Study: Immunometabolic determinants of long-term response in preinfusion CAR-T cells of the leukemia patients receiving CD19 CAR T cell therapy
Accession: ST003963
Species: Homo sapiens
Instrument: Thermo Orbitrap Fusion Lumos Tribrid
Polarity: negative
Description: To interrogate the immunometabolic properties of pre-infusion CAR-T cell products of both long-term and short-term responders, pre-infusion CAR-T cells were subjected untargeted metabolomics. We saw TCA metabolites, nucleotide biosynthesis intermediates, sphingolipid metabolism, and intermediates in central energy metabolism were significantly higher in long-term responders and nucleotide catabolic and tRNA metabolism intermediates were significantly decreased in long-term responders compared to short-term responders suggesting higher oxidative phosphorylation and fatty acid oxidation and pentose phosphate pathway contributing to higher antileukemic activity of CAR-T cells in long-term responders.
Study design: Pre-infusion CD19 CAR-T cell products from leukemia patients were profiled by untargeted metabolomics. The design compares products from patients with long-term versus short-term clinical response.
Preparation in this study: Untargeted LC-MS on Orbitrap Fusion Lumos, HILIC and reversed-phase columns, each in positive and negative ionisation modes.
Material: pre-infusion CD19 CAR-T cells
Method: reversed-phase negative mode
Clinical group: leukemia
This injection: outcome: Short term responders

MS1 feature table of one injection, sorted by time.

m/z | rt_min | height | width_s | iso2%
492.9930 | 8.52 | 1.4e5 | 53 | -
529.0312 | 8.53 | 2.4e5 | 54 | -
533.0432 | 8.53 | 2.0e5 | 44 | -
573.0188 | 8.53 | 1.5e5 | 52 | -
575.0152 | 8.53 | 1.4e5 | 56 | -
603.0087 | 8.53 | 1.3e5 | 36 | -
665.0432 | 8.53 | 1.1e5 | 6 | -
486.9836 | 8.53 | 8.8e4 | 35 | -
547.0024 | 8.54 | 1.8e5 | 39 | -
555.0285 | 8.54 | 1.4e5 | 42 | -
518.9896 | 8.54 | 1.0e5 | 37 | -
201.3523 | 8.55 | 2.6e5 | 3 | -
525.0183 | 8.55 | 2.2e5 | 58 | -
543.0088 | 8.55 | 1.6e5 | 37 | -
547.0592 | 8.55 | 1.4e5 | 32 | -
325.1848 | 8.55 | 1.2e5 | 88 | -
529.0682 | 8.55 | 9.5e4 | 19 | -
129.9367 | 8.55 | 9.3e4 | 58 | -
488.0238 | 8.55 | 6.9e4 | 4 | -
567.0474 | 8.55 | 6.5e4 | 11 | -
808.3126 | 8.56 | 3.2e5 | 24 | -
202.1087 | 8.56 | 3.1e5 | 7 | -
463.0026 | 8.56 | 2.6e5 | 60 | -
547.0217 | 8.56 | 2.5e5 | 64 | -
466.9961 | 8.56 | 2.0e5 | 74 | -
187.9423 | 8.56 | 1.7e5 | 5 | -
541.0123 | 8.56 | 1.7e5 | 43 | -
587.0148 | 8.56 | 1.6e5 | 48 | -
201.0732 | 8.56 | 1.4e5 | 3 | -
482.9899 | 8.56 | 1.4e5 | 39 | -
579.0080 | 8.56 | 1.3e5 | 27 | -
538.9959 | 8.56 | 1.3e5 | 43 | -
613.0309 | 8.56 | 1.3e5 | 30 | -
599.0354 | 8.56 | 1.3e5 | 34 | -
575.0342 | 8.56 | 1.1e5 | 22 | -
528.9925 | 8.56 | 9.6e4 | 32 | -
212.9977 | 8.56 | 8.2e4 | 3 | -
805.5804 | 8.57 | 2.9e5 | 64 | -
490.9957 | 8.57 | 2.1e5 | 34 | -
523.0215 | 8.57 | 1.8e5 | 48 | -
581.0246 | 8.57 | 1.5e5 | 41 | -
605.0250 | 8.57 | 1.2e5 | 39 | -
623.0353 | 8.57 | 1.1e5 | 26 | -
591.0082 | 8.57 | 1.1e5 | 30 | -
595.0414 | 8.57 | 1.0e5 | 8 | -
693.0376 | 8.57 | 1.0e5 | 12 | -
530.9898 | 8.57 | 8.2e4 | 12 | -
552.9921 | 8.57 | 7.8e4 | 3 | -
111.0202 | 8.57 | 7.2e4 | 8 | -
515.0153 | 8.58 | 2.6e5 | 69 | -
229.1810 | 8.58 | 1.5e5 | 11 | -
562.9955 | 8.58 | 1.2e5 | 28 | -
215.1661 | 8.58 | 1.2e5 | 2 | -
494.9897 | 8.58 | 1.1e5 | 30 | -
641.0249 | 8.58 | 1.0e5 | 10 | -
675.0487 | 8.58 | 8.9e4 | 15 | -
192.9297 | 8.59 | 2.5e5 | 43 | -
559.0216 | 8.59 | 1.8e5 | 49 | -
194.9250 | 8.59 | 1.3e5 | 21 | -
146.9237 | 8.59 | 1.2e5 | 79 | -
647.0154 | 8.59 | 1.2e5 | 23 | -
131.0352 | 8.59 | 7.4e4 | 49 | -
577.0121 | 8.60 | 1.6e5 | 44 | -
591.0284 | 8.60 | 1.3e5 | 35 | -
647.0531 | 8.60 | 9.3e4 | 36 | -
617.0041 | 8.60 | 9.2e4 | 20 | -
537.0372 | 8.60 | 8.6e4 | 10 | -
327.0075 | 8.60 | 8.5e4 | 12 | -
577.0500 | 8.60 | 8.3e4 | 4 | -
532.9859 | 8.60 | 7.8e4 | 14 | -
520.9859 | 8.60 | 6.9e4 | 25 | -
481.0491 | 8.60 | 6.8e4 | 4 | -
500.2789 | 8.60 | 2.2e5 | 3 | -
611.0135 | 8.60 | 1.1e5 | 11 | -
571.0021 | 8.60 | 1.0e5 | 42 | -
356.9802 | 8.60 | 8.8e4 | 6 | -
725.0445 | 8.60 | 8.7e4 | 7 | -
526.9959 | 8.61 | 1.5e5 | 36 | -
277.1449 | 8.61 | 1.4e5 | 2 | -
651.0282 | 8.61 | 1.2e5 | 14 | -
282.9817 | 8.61 | 7.4e4 | 8 | -
569.0242 | 8.62 | 2.4e5 | 41 | -
511.0023 | 8.62 | 2.3e5 | 38 | -
509.0054 | 8.62 | 2.1e5 | 46 | -
202.1308 | 8.62 | 1.6e5 | 6 | -
597.0186 | 8.62 | 1.6e5 | 40 | -
611.0350 | 8.62 | 1.5e5 | 42 | -
548.9991 | 8.62 | 1.4e5 | 19 | -
599.0145 | 8.62 | 1.3e5 | 35 | -
679.0223 | 8.62 | 1.2e5 | 15 | -
584.9983 | 8.62 | 1.2e5 | 23 | -
631.0207 | 8.62 | 1.1e5 | 17 | -
621.0184 | 8.62 | 1.1e5 | 14 | -
564.9918 | 8.62 | 1.1e5 | 23 | -
271.2284 | 8.62 | 1.1e5 | 5 | -
597.0563 | 8.62 | 1.0e5 | 23 | -
885.5521 | 8.62 | 1.0e5 | 27 | -
583.0206 | 8.62 | 9.9e4 | 12 | -
540.9926 | 8.62 | 9.5e4 | 33 | -
484.9865 | 8.62 | 9.4e4 | 53 | -
